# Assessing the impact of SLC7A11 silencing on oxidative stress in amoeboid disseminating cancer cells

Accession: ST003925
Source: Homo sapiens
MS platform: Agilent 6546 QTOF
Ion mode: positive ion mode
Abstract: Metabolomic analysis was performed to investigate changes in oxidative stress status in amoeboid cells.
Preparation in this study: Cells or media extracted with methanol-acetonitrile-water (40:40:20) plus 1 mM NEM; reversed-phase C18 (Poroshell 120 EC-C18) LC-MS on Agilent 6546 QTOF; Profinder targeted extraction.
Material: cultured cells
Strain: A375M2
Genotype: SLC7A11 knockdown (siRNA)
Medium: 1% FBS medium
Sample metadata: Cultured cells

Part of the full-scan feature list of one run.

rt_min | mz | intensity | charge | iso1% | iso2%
3.01 | 898.763 | 2.1e4 | 1 | 13 | -
3.04 | 186.911 | 7.2e4 | - | - | -
3.04 | 254.898 | 3.9e4 | - | - | -
3.04 | 322.885 | 3.3e4 | - | - | -
3.04 | 526.846 | 2.2e4 | - | - | -
3.06 | 164.929 | 6.9e4 | - | - | -
3.18 | 164.929 | 3.9e4 | - | - | -
3.18 | 206.054 | 3.1e4 | - | - | -
3.19 | 184.072 | 4.8e5 | 1 | 6 | 2
3.19 | 441.174 | 3.8e4 | 1 | 21 | -
3.21 | 124.999 | 2.3e5 | 1 | 3 | 2
3.21 | 166.062 | 8.8e4 | 1 | 6 | -
3.21 | 537.192 | 7.8e4 | 1 | 20 | 5
3.21 | 515.210 | 4.8e4 | 1 | 24 | -
3.23 | 258.109 | 1.5e6 | 1 | 9 | 2
3.23 | 104.106 | 7.4e5 | 1 | 6 | -
3.23 | 280.091 | 1.7e5 | 1 | 10 | 2
3.23 | 184.081 | 3.1e4 | 1 | 10 | -
3.24 | 221.017 | 8.5e4 | 1 | 7 | 2
3.29 | 192.023 | 5.3e4 | 1 | 7 | -
3.29 | 102.054 | 2.9e4 | - | - | -
3.31 | 214.005 | 5.7e4 | 1 | 8 | 12
3.31 | 197.127 | 5.6e4 | 1 | 10 | -
3.31 | 170.041 | 2.6e4 | - | - | -
3.33 | 118.086 | 1.3e5 | 1 | 8 | -
3.33 | 203.052 | 3.4e4 | 1 | 8 | -
3.34 | 137.070 | 7.7e5 | 1 | 8 | 1
3.36 | 162.112 | 7.4e5 | 1 | 8 | 1
3.36 | 103.038 | 1.1e5 | 1 | 6 | 2
3.36 | 102.091 | 9.0e4 | 1 | 7 | -
3.38 | 652.049 | 4.0e4 | 1 | 21 | 7
3.38 | 674.031 | 2.5e4 | 1 | 23 | 8
3.38 | 426.989 | 2.3e4 | 1 | 15 | -
3.38 | 630.067 | 2.1e4 | 1 | 21 | -
3.41 | 122.071 | 1.9e5 | 1 | 6 | -
3.41 | 144.047 | 6.9e4 | 1 | 7 | 6
3.43 | 271.212 | 1.8e5 | 1 | 18 | 3
3.43 | 242.916 | 2.4e4 | - | - | -
3.44 | 332.094 | 9.8e4 | 1 | 13 | -
3.44 | 254.185 | 6.6e4 | 1 | 16 | 2
3.44 | 354.075 | 6.2e4 | 1 | 14 | -
3.44 | 314.083 | 3.4e4 | 1 | 12 | -
3.53 | 328.269 | 1.0e5 | - | - | -
3.53 | 114.065 | 5.4e4 | 1 | 5 | -
3.53 | 136.048 | 3.3e4 | 1 | 7 | -
3.54 | 132.076 | 1.1e6 | 1 | 5 | 1
3.54 | 154.058 | 4.2e4 | 1 | 8 | -
3.56 | 551.964 | 3.8e4 | 1 | 13 | 5
3.56 | 116.070 | 3.1e4 | - | - | -
3.58 | 529.982 | 5.4e4 | 1 | 16 | 4
3.58 | 508.001 | 4.0e4 | 1 | 16 | 7
3.58 | 567.929 | 2.8e4 | 1 | 17 | 8
3.59 | 545.948 | 3.2e4 | 1 | 22 | 7
3.61 | 146.117 | 1.0e5 | 1 | 10 | -
3.63 | 335.093 | 2.5e4 | 1 | 17 | -
3.63 | 127.072 | 2.4e4 | - | - | -
3.63 | 136.930 | 2.2e4 | - | - | -
3.64 | 141.065 | 3.6e4 | - | - | -
3.64 | 568.182 | 2.0e4 | 1 | 28 | -
3.66 | 428.035 | 9.9e4 | 1 | 12 | -
3.66 | 112.050 | 7.7e4 | 1 | 6 | 5
3.66 | 258.109 | 6.9e4 | - | - | -
3.66 | 450.016 | 5.6e4 | 1 | 12 | -
3.66 | 346.040 | 4.1e4 | 1 | 12 | -
3.66 | 369.248 | 3.9e4 | 1 | 29 | -
3.66 | 465.981 | 3.3e4 | 1 | 20 | -
3.66 | 329.272 | 2.0e4 | 1 | 23 | -
3.68 | 396.259 | 3.7e5 | 1 | 21 | 4
3.68 | 664.113 | 2.5e5 | 1 | 28 | 7
3.68 | 123.055 | 1.6e5 | 1 | 8 | -
3.68 | 136.061 | 1.4e5 | - | - | -
3.68 | 484.275 | 8.6e4 | 1 | 28 | 6
3.68 | 686.095 | 7.4e4 | 1 | 26 | 8
3.68 | 453.316 | 5.9e4 | 1 | 29 | 5
3.68 | 348.069 | 5.9e4 | 1 | 13 | -
3.68 | 564.047 | 4.9e4 | 1 | 19 | -
3.68 | 542.066 | 4.7e4 | 1 | 25 | -
3.68 | 160.132 | 4.2e4 | - | - | -
3.68 | 254.185 | 3.9e4 | - | - | -
3.68 | 272.159 | 3.7e4 | - | - | -
3.68 | 197.127 | 3.6e4 | 1 | 16 | -
3.68 | 110.071 | 3.4e4 | - | - | -
3.68 | 586.030 | 2.7e4 | 1 | 18 | -
3.69 | 271.212 | 9.3e4 | 1 | 16 | -
3.69 | 340.269 | 6.0e4 | 1 | 22 | -
3.98 | 236.899 | 4.4e4 | - | - | -
4.03 | 204.122 | 1.0e5 | 1 | 12 | 2
4.23 | 434.843 | 2.2e4 | - | - | -
4.34 | 118.920 | 8.2e4 | - | - | -
4.36 | 102.925 | 2.8e4 | - | - | -
4.44 | 126.054 | 2.2e4 | - | - | -
4.46 | 118.086 | 4.3e4 | - | - | -
4.48 | 198.036 | 1.3e5 | 1 | 7 | 3
4.48 | 389.965 | 5.5e4 | 1 | 9 | 4
4.48 | 220.934 | 3.8e4 | - | - | -
4.48 | 220.018 | 2.3e4 | - | - | -
4.48 | 134.044 | 2.3e4 | - | - | -
4.48 | 411.945 | 2.1e4 | 1 | 10 | -
4.49 | 204.122 | 1.4e5 | 1 | 14 | -
4.49 | 272.159 | 8.8e4 | 1 | 18 | -
4.49 | 209.127 | 5.1e4 | 1 | 14 | -
4.53 | 304.948 | 2.6e4 | - | - | -
4.53 | 326.929 | 2.1e4 | - | - | -
4.66 | 352.907 | 2.7e4 | 1 | 9 | 10
4.69 | 368.874 | 3.3e4 | 1 | 8 | -
4.71 | 330.927 | 6.9e4 | - | - | -
4.74 | 204.122 | 2.2e5 | 1 | 11 | -
4.74 | 396.259 | 7.7e4 | 1 | 22 | -
4.74 | 154.964 | 7.6e4 | - | - | -
4.74 | 123.055 | 7.1e4 | 1 | 8 | -
4.74 | 133.031 | 6.3e4 | 1 | 5 | 6
4.74 | 270.975 | 5.5e4 | 1 | 13 | -
4.74 | 406.943 | 5.3e4 | 1 | 10 | 7
4.74 | 110.975 | 5.3e4 | - | - | -
4.74 | 215.015 | 5.0e4 | - | - | -
4.74 | 104.052 | 4.8e4 | - | - | -
4.74 | 150.057 | 4.6e4 | 1 | 8 | 11
4.74 | 346.991 | 3.5e4 | - | - | -
4.74 | 272.159 | 3.1e4 | 1 | 13 | -
4.74 | 664.114 | 2.9e4 | 1 | 28 | -
4.74 | 102.054 | 2.5e4 | - | - | -
4.74 | 145.049 | 2.2e4 | - | - | -
4.74 | 218.939 | 2.0e4 | - | - | -
4.76 | 152.070 | 5.9e5 | 1 | 9 | 1
4.76 | 134.059 | 2.2e5 | 1 | 8 | 8
4.76 | 170.080 | 1.4e5 | 1 | 8 | -
4.76 | 124.075 | 8.7e4 | 1 | 7 | -
4.76 | 169.096 | 7.6e4 | - | - | -
4.76 | 363.091 | 4.8e4 | 1 | 15 | -
4.76 | 341.109 | 3.5e4 | 1 | 15 | -
4.76 | 158.153 | 3.2e4 | - | - | -
4.76 | 106.064 | 2.6e4 | - | - | -
4.78 | 202.179 | 5.2e4 | 1 | 16 | -
4.78 | 619.164 | 4.8e4 | 1 | 23 | 11
4.79 | 138.066 | 2.9e4 | - | - | -
4.84 | 486.959 | 2.4e4 | 1 | 17 | -
4.86 | 273.050 | 2.6e5 | 1 | 11 | 5
4.86 | 251.068 | 2.0e5 | 1 | 11 | 6
4.86 | 289.015 | 1.6e5 | 1 | 13 | 7
4.86 | 295.032 | 9.8e4 | 1 | 11 | 7
4.86 | 464.978 | 8.0e4 | 1 | 12 | 6
4.86 | 198.952 | 7.1e4 | - | - | -
4.86 | 152.037 | 6.1e4 | 1 | 7 | 6
4.86 | 273.038 | 5.1e4 | 1 | 25 | 25
4.86 | 523.110 | 2.6e4 | 1 | 25 | -
4.86 | 449.003 | 2.2e4 | 1 | 28 | 25
4.89 | 130.049 | 7.1e4 | 1 | 7 | -
4.89 | 343.959 | 3.2e4 | 1 | 12 | -
4.91 | 283.211 | 6.2e4 | 1 | 18 | -
4.93 | 201.086 | 7.3e4 | 1 | 11 | -
4.94 | 155.081 | 6.7e5 | 1 | 7 | 4
4.94 | 126.054 | 2.6e5 | 1 | 8 | 1
4.94 | 223.068 | 8.9e4 | 1 | 11 | 3
4.94 | 113.070 | 7.1e4 | 1 | 6 | 5
4.94 | 414.996 | 2.4e4 | 1 | 11 | -
4.96 | 217.013 | 3.0e4 | - | - | -
5.09 | 171.112 | 8.8e4 | 1 | 12 | -
5.09 | 129.102 | 3.0e4 | - | - | -
5.18 | 195.112 | 3.7e4 | - | - | -
5.19 | 300.165 | 3.1e5 | 1 | 16 | 2
5.24 | 428.827 | 3.7e4 | - | - | -
5.43 | 118.920 | 9.0e4 | - | - | -
5.43 | 390.880 | 7.9e4 | 1 | 5 | -
5.44 | 180.929 | 2.3e4 | - | - | -
5.48 | 185.091 | 4.8e4 | - | - | -
5.49 | 158.960 | 9.5e4 | - | - | -
5.53 | 176.970 | 7.6e4 | 1 | 3 | -
5.54 | 412.860 | 3.5e4 | - | - | -
5.58 | 566.843 | 2.2e4 | - | - | -
5.66 | 116.941 | 3.3e4 | - | - | -
5.66 | 374.903 | 2.0e4 | - | - | -
5.69 | 196.907 | 1.4e5 | - | - | -
5.69 | 214.926 | 2.2e4 | - | - | -
5.86 | 214.917 | 1.9e5 | - | - | -
5.88 | 198.940 | 3.3e4 | - | - | -
6.13 | 236.899 | 4.3e4 | - | - | -
6.23 | 214.927 | 2.0e4 | - | - | -
6.43 | 344.057 | 4.7e4 | 1 | 14 | 4
6.66 | 545.947 | 2.2e4 | - | - | -
6.78 | 508.001 | 2.1e4 | 1 | 19 | -
6.84 | 327.078 | 4.2e4 | 1 | 13 | -
6.84 | 269.109 | 3.2e4 | 1 | 16 | -
6.84 | 112.050 | 2.4e4 | - | - | -
6.84 | 271.125 | 2.1e4 | - | - | -
6.86 | 136.075 | 5.9e5 | 1 | 9 | -
6.86 | 123.043 | 3.2e5 | 1 | 8 | -
6.86 | 165.054 | 1.7e5 | 1 | 12 | -
6.86 | 119.048 | 1.6e5 | 1 | 9 | -
6.86 | 182.080 | 1.4e5 | 1 | 12 | -
6.86 | 147.043 | 7.2e4 | 1 | 11 | -
6.86 | 202.179 | 5.5e4 | 1 | 12 | -
6.86 | 121.064 | 3.9e4 | 1 | 9 | -
6.86 | 241.154 | 3.5e4 | 1 | 15 | -
6.86 | 107.049 | 3.0e4 | 1 | 10 | -
6.86 | 105.044 | 2.2e4 | 1 | 12 | -
6.86 | 118.065 | 2.0e4 | - | - | -
6.88 | 344.057 | 1.1e5 | 1 | 13 | 5
6.89 | 169.096 | 4.3e4 | - | - | -
6.93 | 348.121 | 6.6e4 | 1 | 15 | 8
6.93 | 565.220 | 2.0e4 | 1 | 31 | -
6.94 | 294.105 | 9.3e5 | 1 | 13 | 2
6.94 | 209.091 | 5.4e5 | 1 | 12 | 1
6.94 | 255.096 | 4.3e5 | 1 | 13 | 2
6.94 | 272.123 | 3.7e5 | 1 | 15 | 3
6.94 | 226.118 | 1.6e5 | 1 | 13 | 2
6.94 | 130.049 | 1.5e5 | 1 | 7 | -
6.94 | 126.054 | 1.5e5 | 1 | 8 | -
6.94 | 181.096 | 8.9e4 | 1 | 11 | -
6.94 | 136.061 | 7.9e4 | 1 | 8 | -
6.94 | 156.065 | 7.6e4 | 1 | 10 | -
6.94 | 268.103 | 4.3e4 | - | - | -
6.94 | 227.101 | 2.9e4 | 1 | 14 | -
6.94 | 110.060 | 2.7e4 | - | - | -
6.94 | 316.086 | 2.3e4 | 1 | 15 | -
6.96 | 132.101 | 8.0e4 | 1 | 11 | -
6.96 | 486.032 | 3.3e4 | 1 | 16 | -
6.99 | 343.232 | 2.4e4 | 1 | 15 | -
7.01 | 453.316 | 1.1e5 | 1 | 25 | 6
7.03 | 346.011 | 2.3e4 | - | - | -
7.06 | 156.076 | 2.1e4 | 1 | 9 | -
7.08 | 281.123 | 7.5e5 | 1 | 13 | 2
7.08 | 235.118 | 3.6e5 | 1 | 13 | -
7.08 | 109.063 | 3.9e4 | - | - | -
7.09 | 465.316 | 1.3e5 | 1 | 27 | 4
7.09 | 524.190 | 6.3e4 | 1 | 26 | 7
7.09 | 110.071 | 4.3e4 | - | - | -
7.18 | 132.101 | 1.1e5 | 1 | 8 | -
7.18 | 346.011 | 3.6e4 | 1 | 14 | -
7.19 | 256.164 | 6.1e4 | 1 | 16 | -
7.23 | 267.094 | 7.8e4 | 1 | 14 | -
7.23 | 211.106 | 4.0e4 | - | - | -
7.23 | 279.094 | 2.8e4 | 1 | 16 | -
7.23 | 257.112 | 2.6e4 | - | - | -
7.23 | 355.142 | 2.4e4 | 1 | 21 | -
7.23 | 165.030 | 2.3e4 | - | - | -
7.26 | 295.138 | 6.5e4 | 1 | 12 | -
7.33 | 199.107 | 2.9e5 | 1 | 12 | 1
7.33 | 245.112 | 9.5e4 | 1 | 15 | -
7.34 | 181.096 | 1.4e5 | 1 | 10 | -
7.34 | 100.075 | 5.6e4 | 1 | 9 | -
7.34 | 218.138 | 5.3e4 | 1 | 12 | -
7.34 | 171.112 | 3.3e4 | 1 | 17 | -
7.38 | 128.070 | 2.1e4 | 1 | 7 | -
7.39 | 195.112 | 2.4e6 | 1 | 12 | 1
7.39 | 263.099 | 2.1e6 | 1 | 13 | 2
7.39 | 241.117 | 7.2e5 | 1 | 12 | 2
7.39 | 247.073 | 2.9e5 | 1 | 11 | 5
7.39 | 230.047 | 2.8e5 | 1 | 12 | 5
7.39 | 201.068 | 1.7e5 | 1 | 12 | 7
7.39 | 126.054 | 1.3e5 | 1 | 8 | -
7.39 | 158.026 | 1.0e5 | 1 | 7 | 5
7.39 | 503.209 | 9.5e4 | 1 | 25 | 6
7.39 | 184.042 | 6.2e4 | 1 | 11 | -
7.39 | 202.052 | 5.5e4 | 1 | 9 | 35
7.39 | 212.036 | 4.8e4 | 1 | 11 | 7
7.39 | 269.055 | 4.1e4 | 1 | 15 | -
7.39 | 285.081 | 3.1e4 | 1 | 16 | -
7.39 | 113.005 | 2.8e4 | - | - | -
7.41 | 209.091 | 1.9e5 | 1 | 13 | 2
7.41 | 227.101 | 1.4e5 | 1 | 13 | 2
7.41 | 255.096 | 1.4e5 | 1 | 14 | 2
7.41 | 273.107 | 1.2e5 | 1 | 15 | 4
7.41 | 295.088 | 7.9e4 | 1 | 15 | 3
7.41 | 130.049 | 4.2e4 | 1 | 6 | -
7.41 | 156.065 | 3.6e4 | 1 | 7 | -
7.41 | 167.081 | 3.4e4 | 1 | 11 | -
7.41 | 165.030 | 2.4e4 | - | - | -
7.41 | 487.016 | 2.3e4 | 1 | 22 | -
7.41 | 213.122 | 2.3e4 | - | - | -
7.41 | 295.125 | 2.1e4 | 1 | 16 | -
7.43 | 204.039 | 1.8e5 | 1 | 8 | 1
7.53 | 253.115 | 2.2e4 | - | - | -
7.54 | 235.073 | 3.4e5 | 1 | 10 | 6
7.54 | 218.047 | 9.9e4 | 1 | 12 | 5
7.54 | 110.026 | 4.7e4 | - | - | -
7.56 | 230.047 | 3.0e5 | 1 | 12 | 6
7.56 | 247.073 | 2.0e5 | 1 | 14 | 5
7.56 | 201.068 | 1.5e5 | 1 | 11 | 5
7.56 | 126.054 | 1.4e5 | - | - | -
7.56 | 158.026 | 9.2e4 | 1 | 7 | 5
7.56 | 212.036 | 5.8e4 | 1 | 11 | 6
7.56 | 113.005 | 5.0e4 | - | - | -
7.56 | 269.055 | 4.7e4 | 1 | 14 | -
7.56 | 202.052 | 3.8e4 | 1 | 12 | -
7.56 | 184.042 | 3.6e4 | 1 | 13 | -
7.56 | 128.070 | 2.2e4 | - | - | -
7.58 | 396.259 | 4.8e5 | 1 | 26 | 3
7.58 | 227.101 | 1.6e5 | 1 | 14 | 2
7.58 | 209.091 | 1.6e5 | 1 | 11 | -
7.58 | 295.088 | 1.2e5 | 1 | 13 | -
7.58 | 273.107 | 8.7e4 | 1 | 15 | 4
7.58 | 197.127 | 7.7e4 | 1 | 13 | -
7.58 | 255.096 | 7.1e4 | 1 | 14 | -
7.58 | 181.096 | 4.5e4 | 1 | 11 | -
7.59 | 156.065 | 2.0e4 | - | - | -
7.68 | 257.055 | 8.8e5 | 1 | 10 | 5
7.68 | 190.016 | 6.7e4 | 1 | 8 | 5
7.68 | 491.121 | 6.5e4 | 1 | 22 | 14
7.68 | 110.023 | 3.1e4 | - | - | -
7.68 | 273.029 | 2.8e4 | 1 | 13 | 16
7.69 | 408.258 | 9.3e4 | 1 | 26 | 4
7.79 | 102.925 | 3.6e4 | - | - | -
7.83 | 396.259 | 1.9e5 | 1 | 25 | 4
7.83 | 264.144 | 3.9e4 | 1 | 16 | -
7.86 | 195.112 | 1.3e6 | 1 | 12 | 1
7.86 | 241.117 | 4.6e5 | 1 | 13 | 2
7.86 | 263.099 | 3.2e5 | 1 | 14 | 2
7.86 | 213.122 | 3.0e4 | - | - | -
7.86 | 142.085 | 2.1e4 | - | - | -
7.86 | 285.081 | 2.0e4 | 1 | 18 | -
7.93 | 217.103 | 7.2e4 | 1 | 11 | -
7.94 | 578.363 | 5.2e4 | 1 | 36 | 9
7.96 | 120.080 | 3.6e6 | 1 | 9 | -
7.96 | 103.054 | 9.7e5 | 1 | 9 | 1
7.96 | 107.048 | 2.1e5 | 1 | 8 | -
7.96 | 166.085 | 1.6e5 | 1 | 13 | -
7.96 | 105.044 | 1.4e5 | 1 | 7 | -
7.96 | 131.048 | 9.3e4 | 1 | 10 | -
7.96 | 119.072 | 3.8e4 | - | - | -
7.96 | 105.069 | 3.4e4 | 1 | 11 | -
7.96 | 102.046 | 3.0e4 | - | - | -
7.96 | 379.995 | 2.9e4 | 1 | 15 | -
7.96 | 118.064 | 2.8e4 | - | - | -
7.96 | 149.059 | 2.7e4 | 1 | 10 | -
7.96 | 121.091 | 2.4e4 | - | - | -
7.96 | 121.064 | 2.1e4 | - | - | -
8.06 | 211.143 | 4.1e6 | 1 | 13 | 1
8.06 | 242.099 | 4.2e5 | 1 | 12 | 2
8.06 | 124.075 | 1.4e5 | 1 | 8 | -
8.06 | 169.133 | 1.3e5 | 1 | 11 | -
8.06 | 138.091 | 9.9e4 | 1 | 11 | -
8.06 | 220.117 | 9.1e4 | 1 | 10 | -
8.06 | 155.081 | 7.4e4 | 1 | 9 | -
8.06 | 183.148 | 7.3e4 | 1 | 16 | -
8.06 | 112.111 | 6.0e4 | 1 | 8 | -
8.06 | 209.127 | 4.8e4 | 1 | 13 | 26
8.06 | 434.027 | 3.6e4 | 1 | 14 | -
8.06 | 202.106 | 3.5e4 | 1 | 9 | -
8.06 | 258.064 | 3.1e4 | 1 | 12 | -
8.06 | 264.080 | 2.4e4 | 1 | 15 | -
8.06 | 184.096 | 2.4e4 | 1 | 13 | -
8.06 | 453.316 | 2.3e4 | 1 | 33 | -
8.08 | 212.156 | 3.8e4 | - | - | -
8.14 | 102.091 | 2.4e4 | - | - | -
8.14 | 485.356 | 2.2e4 | - | - | -
8.18 | 595.188 | 2.7e4 | 1 | 34 | 10
8.18 | 631.074 | 2.0e4 | 1 | 34 | 27
8.19 | 433.137 | 8.2e6 | 1 | 20 | 6
8.19 | 436.140 | 8.8e5 | 1 | 18 | 5
8.19 | 201.068 | 6.7e5 | 1 | 10 | 5
8.19 | 865.266 | 3.2e5 | 1 | 40 | 17
8.19 | 158.026 | 2.7e5 | - | - | -
8.19 | 305.098 | 1.5e5 | - | - | -
8.19 | 370.105 | 1.0e5 | 1 | 18 | -
8.19 | 868.269 | 7.3e4 | 1 | 34 | 18
8.19 | 434.184 | 7.1e4 | - | - | -
8.19 | 887.246 | 6.9e4 | 1 | 39 | 23
8.19 | 330.110 | 6.6e4 | 1 | 17 | 6
8.19 | 126.054 | 6.5e4 | - | - | -
8.19 | 306.092 | 6.1e4 | - | - | -
8.19 | 416.110 | 6.1e4 | 1 | 20 | -
8.19 | 457.118 | 4.7e4 | - | - | -
8.19 | 903.213 | 3.8e4 | 1 | 34 | 12
8.19 | 1041.228 | 2.7e4 | - | - | -
8.19 | 360.103 | 2.6e4 | - | - | -
8.19 | 435.179 | 2.6e4 | - | - | -
8.21 | 465.316 | 6.0e4 | 1 | 26 | -
8.21 | 269.055 | 2.8e4 | - | - | -
8.23 | 295.127 | 2.5e4 | 1 | 19 | -
8.23 | 277.078 | 2.0e4 | - | - | -
8.24 | 236.899 | 2.3e4 | - | - | -
8.26 | 198.952 | 2.1e4 | - | - | -
8.29 | 418.130 | 3.3e5 | 1 | 17 | 5
8.29 | 647.046 | 9.0e4 | 1 | 22 | -
8.29 | 438.140 | 4.8e4 | 1 | 22 | -
8.29 | 903.212 | 3.9e4 | 1 | 35 | 19
8.29 | 312.100 | 3.2e4 | - | - | -
8.29 | 186.057 | 3.1e4 | 1 | 13 | -
8.29 | 286.084 | 2.9e4 | - | - | -
8.29 | 433.382 | 2.2e4 | - | - | -
8.31 | 304.095 | 1.2e6 | - | - | -
8.31 | 436.140 | 8.6e5 | - | - | -
8.31 | 455.119 | 7.5e5 | 1 | 18 | -
8.31 | 358.105 | 7.1e5 | 1 | 16 | 5
8.31 | 865.266 | 3.3e5 | 1 | 39 | 20
8.31 | 287.068 | 2.6e5 | 1 | 15 | 6
8.31 | 212.036 | 1.4e5 | 1 | 10 | -
8.31 | 307.098 | 1.1e5 | 1 | 14 | -
8.31 | 267.078 | 8.2e4 | 1 | 15 | 7
8.31 | 868.268 | 7.7e4 | 1 | 34 | 18
8.31 | 458.122 | 7.5e4 | 1 | 18 | -
8.31 | 471.086 | 7.2e4 | 1 | 20 | 9
8.31 | 113.005 | 6.7e4 | 1 | 9 | -
8.31 | 887.246 | 6.1e4 | 1 | 44 | 24
8.31 | 416.110 | 6.0e4 | - | - | -
8.31 | 306.092 | 5.7e4 | - | - | -
8.31 | 128.070 | 5.6e4 | 1 | 12 | -
8.31 | 415.126 | 3.7e4 | 1 | 41 | 32
8.31 | 290.072 | 3.1e4 | - | - | -
8.31 | 1041.229 | 2.7e4 | 1 | 46 | 22
